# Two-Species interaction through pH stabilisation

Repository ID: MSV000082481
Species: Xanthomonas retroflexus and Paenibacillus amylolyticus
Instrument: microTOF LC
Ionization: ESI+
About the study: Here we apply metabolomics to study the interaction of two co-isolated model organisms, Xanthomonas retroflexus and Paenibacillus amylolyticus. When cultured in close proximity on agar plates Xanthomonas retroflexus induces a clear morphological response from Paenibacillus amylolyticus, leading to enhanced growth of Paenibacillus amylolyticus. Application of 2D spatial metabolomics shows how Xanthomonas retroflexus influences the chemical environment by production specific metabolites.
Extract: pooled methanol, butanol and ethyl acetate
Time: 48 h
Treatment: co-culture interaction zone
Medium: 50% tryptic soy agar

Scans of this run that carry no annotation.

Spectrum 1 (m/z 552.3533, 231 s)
[
183.1551 (0.27)
211.1496 (0.36)
212.1521 (0.05)
229.1598 (1.00)
230.1631 (0.12)
306.2225 (0.05)
324.2304 (0.07)
342.2428 (0.04)
]

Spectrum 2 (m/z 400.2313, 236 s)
[
112.0957 (0.24)
155.0888 (0.19)
169.1158 (0.97)
186.1380 (0.19)
197.1061 (0.63)
214.1368 (1.00)
215.1326 (0.16)
217.1387 (0.24)
311.1872 (0.50)
]

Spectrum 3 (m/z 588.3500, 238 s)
[
120.0899 (0.30)
183.1552 (0.59)
199.1877 (0.14)
211.1490 (0.51)
212.1535 (0.07)
217.1402 (0.72)
218.1431 (0.10)
227.1750 (0.05)
231.1745 (0.16)
245.1340 (1.00)
246.1355 (0.14)
324.2324 (0.23)
358.2136 (0.45)
359.2146 (0.13)
441.3087 (0.11)
442.3075 (0.06)
443.2995 (0.11)
471.2962 (0.09)
]

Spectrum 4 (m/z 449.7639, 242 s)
[
112.0968 (0.15)
142.1048 (0.16)
155.0901 (0.13)
157.1158 (0.08)
169.1160 (0.34)
183.1550 (0.14)
186.1420 (0.07)
197.1084 (0.29)
214.1357 (0.38)
217.1405 (0.07)
231.1761 (0.10)
294.1613 (0.06)
311.1859 (0.13)
413.2304 (0.37)
414.2372 (0.09)
430.2583 (1.00)
431.2596 (0.28)
441.2259 (0.14)
]

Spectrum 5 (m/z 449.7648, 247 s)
[
112.0960 (0.14)
142.1042 (0.09)
155.0907 (0.08)
157.1150 (0.07)
169.1156 (0.24)
183.1544 (0.13)
186.1430 (0.06)
197.1082 (0.23)
214.1352 (0.29)
217.1394 (0.05)
231.1757 (0.10)
294.1622 (0.07)
311.1859 (0.16)
413.2310 (0.33)
414.2397 (0.08)
430.2575 (1.00)
431.2598 (0.29)
441.2255 (0.13)
]

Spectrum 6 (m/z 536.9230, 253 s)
[
115.0952 (0.09)
120.0914 (0.16)
129.1119 (0.28)
136.0831 (0.24)
169.1399 (0.32)
195.1171 (0.11)
197.1321 (0.15)
217.1384 (0.29)
226.1604 (0.49)
240.1385 (0.19)
245.1348 (0.25)
258.1505 (0.13)
263.1436 (1.00)
264.1458 (0.18)
306.2204 (0.13)
326.1729 (0.11)
371.1852 (0.17)
389.1947 (0.22)
]

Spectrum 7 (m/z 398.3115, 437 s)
[
98.0697 (0.05)
127.0474 (0.04)
128.0769 (0.07)
138.1352 (0.15)
156.0750 (0.03)
166.1298 (0.04)
184.1408 (0.32)
212.1326 (0.04)
230.1427 (0.04)
352.3256 (1.00)
353.3294 (0.24)
354.3302 (0.04)
]

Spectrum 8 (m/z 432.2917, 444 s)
[
172.1193 (0.12)
200.1106 (0.12)
218.1225 (0.47)
219.1265 (0.04)
246.1185 (0.08)
386.3075 (1.00)
387.3099 (0.33)
]

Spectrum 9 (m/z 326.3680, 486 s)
[
184.2110 (0.22)
186.2282 (1.00)
187.2299 (0.13)
]

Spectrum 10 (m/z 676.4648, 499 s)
[
109.1106 (0.05)
121.1125 (0.05)
219.2141 (0.05)
237.2260 (0.10)
268.2652 (0.12)
280.2671 (0.06)
299.2623 (0.05)
535.4703 (1.00)
536.4721 (0.38)
537.4781 (0.07)
]

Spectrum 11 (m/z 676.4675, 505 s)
[
109.1114 (0.05)
237.2246 (0.14)
268.2680 (0.09)
280.2685 (0.06)
299.2676 (0.08)
311.2671 (0.06)
535.4734 (1.00)
536.4740 (0.42)
537.4761 (0.10)
]

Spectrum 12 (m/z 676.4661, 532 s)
[
109.1095 (0.04)
123.1260 (0.04)
219.2161 (0.04)
237.2251 (0.11)
268.2691 (0.10)
280.2693 (0.04)
299.2621 (0.09)
311.2614 (0.07)
535.4734 (1.00)
536.4745 (0.43)
537.4818 (0.08)
]

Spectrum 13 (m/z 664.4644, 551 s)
[
207.2173 (0.04)
225.2262 (0.05)
268.2690 (0.12)
299.2614 (0.14)
521.4539 (0.31)
522.4596 (0.12)
523.4705 (1.00)
524.4729 (0.43)
525.4746 (0.06)
661.4792 (0.06)
]

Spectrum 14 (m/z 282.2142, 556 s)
[
106.0738 (0.04)
134.1054 (1.00)
135.1066 (0.11)
210.1322 (0.17)
211.1413 (0.19)
]

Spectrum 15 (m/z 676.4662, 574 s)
[
121.1096 (0.03)
135.1239 (0.04)
237.2283 (0.11)
268.2679 (0.06)
280.2670 (0.06)
299.2648 (0.05)
311.2634 (0.05)
535.4727 (1.00)
536.4739 (0.38)
537.4792 (0.09)
]

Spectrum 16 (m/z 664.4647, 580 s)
[
109.1117 (0.05)
207.2175 (0.04)
225.2288 (0.04)
268.2660 (0.13)
269.2711 (0.04)
299.2596 (0.13)
300.2656 (0.03)
521.4543 (0.28)
522.4572 (0.09)
523.4718 (1.00)
524.4762 (0.37)
525.4835 (0.09)
]

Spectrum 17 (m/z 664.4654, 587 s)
[
123.1248 (0.04)
137.1396 (0.04)
207.2168 (0.04)
225.2237 (0.03)
268.2702 (0.10)
299.2650 (0.08)
521.4547 (0.21)
522.4643 (0.08)
523.4720 (1.00)
524.4763 (0.32)
525.4721 (0.07)
]

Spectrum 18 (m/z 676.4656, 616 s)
[
95.0942 (0.03)
109.1108 (0.04)
121.1074 (0.03)
123.1252 (0.03)
135.1251 (0.04)
219.2152 (0.04)
237.2252 (0.10)
268.2668 (0.09)
280.2675 (0.10)
299.2605 (0.04)
311.2601 (0.04)
533.4549 (0.05)
534.4597 (0.04)
535.4709 (1.00)
536.4727 (0.36)
537.4817 (0.10)
538.4764 (0.03)
]

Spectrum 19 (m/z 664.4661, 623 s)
[
225.2257 (0.03)
268.2657 (0.12)
299.2607 (0.09)
521.4578 (0.11)
522.4609 (0.03)
523.4722 (1.00)
524.4757 (0.35)
525.4770 (0.05)
]

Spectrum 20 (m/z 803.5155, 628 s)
[
301.1448 (0.11)
413.2701 (1.00)
414.2701 (0.21)
]

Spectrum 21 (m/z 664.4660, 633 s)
[
95.0936 (0.03)
123.1254 (0.04)
207.2164 (0.03)
268.2661 (0.12)
299.2619 (0.11)
521.4551 (0.08)
522.4608 (0.04)
523.4714 (1.00)
524.4756 (0.36)
525.4780 (0.06)
]

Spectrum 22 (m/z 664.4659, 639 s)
[
207.2168 (0.04)
268.2664 (0.12)
269.2667 (0.03)
299.2619 (0.09)
521.4574 (0.06)
522.4559 (0.03)
523.4702 (1.00)
524.4747 (0.34)
525.4768 (0.06)
]

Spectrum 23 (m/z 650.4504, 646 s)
[
211.2090 (0.11)
268.2672 (0.06)
285.2440 (0.07)
299.2640 (0.06)
507.4386 (0.12)
508.4461 (0.08)
509.4560 (1.00)
510.4580 (0.37)
511.4642 (0.04)
]

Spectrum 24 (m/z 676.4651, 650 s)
[
109.1109 (0.05)
111.1244 (0.04)
121.1111 (0.05)
135.1250 (0.06)
219.2138 (0.06)
237.2261 (0.13)
268.2657 (0.07)
269.2730 (0.04)
280.2673 (0.06)
299.2630 (0.08)
311.2661 (0.06)
533.4575 (0.12)
534.4568 (0.06)
535.4734 (1.00)
536.4752 (0.49)
537.4830 (0.13)
]

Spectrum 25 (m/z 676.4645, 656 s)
[
121.1113 (0.04)
237.2272 (0.15)
268.2687 (0.11)
280.2671 (0.06)
299.2634 (0.04)
311.2628 (0.05)
533.4576 (0.12)
535.4713 (1.00)
536.4725 (0.36)
537.4832 (0.10)
538.4865 (0.04)
]

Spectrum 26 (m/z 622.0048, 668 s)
[
267.9432 (0.13)
269.9421 (0.23)
274.9360 (0.14)
289.9416 (0.15)
290.9287 (0.16)
291.9405 (0.15)
311.9538 (0.16)
331.9582 (0.22)
351.9597 (0.22)
393.9696 (0.33)
413.9766 (0.20)
415.9718 (0.15)
455.9846 (0.35)
457.9815 (0.13)
475.9938 (0.33)
477.9882 (0.55)
540.0102 (1.00)
558.0146 (0.35)
]

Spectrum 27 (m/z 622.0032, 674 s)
[
331.9625 (0.18)
351.9620 (0.20)
393.9745 (0.20)
413.9733 (0.22)
415.9715 (0.19)
455.9881 (0.19)
475.9936 (0.28)
477.9875 (0.69)
540.0073 (1.00)
558.0161 (0.44)
]

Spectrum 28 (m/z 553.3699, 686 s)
[
263.2033 (0.05)
313.1841 (1.00)
314.1861 (0.21)
315.1824 (0.04)
]

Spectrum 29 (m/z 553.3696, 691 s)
[
263.2038 (0.04)
313.1833 (1.00)
314.1862 (0.19)
315.1831 (0.06)
551.3727 (0.03)
]

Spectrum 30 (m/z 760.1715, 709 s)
[
207.0383 (0.07)
223.0682 (0.42)
224.0670 (0.09)
225.0490 (0.30)
267.0044 (0.18)
281.0543 (0.28)
285.0131 (0.31)
297.0850 (0.07)
299.0657 (0.52)
300.0661 (0.19)
341.0208 (0.12)
355.0703 (1.00)
356.0732 (0.35)
357.0701 (0.19)
359.0305 (0.25)
360.0329 (0.07)
371.1023 (0.13)
429.0862 (0.16)
]
